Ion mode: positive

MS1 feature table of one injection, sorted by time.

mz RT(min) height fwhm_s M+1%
510.469 17.18 4.3e1 9 -
599.475 17.18 3.6e1 3 -
611.606 17.18 3.6e1 5 -
547.455 17.18 3.3e1 5 -
532.448 17.18 3.2e1 6 -
506.441 17.18 2.8e1 8 -
482.441 17.18 2.2e1 4 -
514.491 17.18 1.9e1 3 -
503.393 17.18 1.8e1 4 -
275.161 17.18 1.7e1 4 -
576.505 17.18 7.9e1 18 -
421.309 17.18 7.7e1 7 -
652.608 17.18 6.5e1 3 -
581.533 17.18 5.4e1 11 -
420.298 17.18 5.2e1 11 -
704.654 17.18 4.7e1 8 -
601.501 17.18 4.0e1 6 -
182.188 17.18 3.4e1 13 -
557.428 17.18 2.2e1 3 -
507.442 17.18 2.2e1 5 -
626.636 17.18 2.1e1 3 -
678.634 17.19 7.5e1 6 -
607.552 17.19 6.7e1 5 -
536.478 17.19 6.6e1 19 -
702.630 17.19 5.5e1 11 -
659.575 17.19 3.3e1 5 -
730.649 17.19 3.0e1 4 -
498.465 17.19 2.8e1 7 -
304.967 17.19 2.8e1 5 -
607.372 17.19 2.3e1 5 -
170.095 17.19 1.4e1 13 -
595.553 17.20 7.1e1 16 -
692.639 17.20 6.3e1 11 -
530.438 17.20 1.8e1 4 -
616.535 17.21 6.7e1 5 -
603.517 17.21 5.1e1 4 -
651.614 17.21 3.8e1 4 -
496.453 17.21 2.7e1 5 -
599.603 17.21 1.6e1 5 -
589.504 17.22 4.7e1 9 -
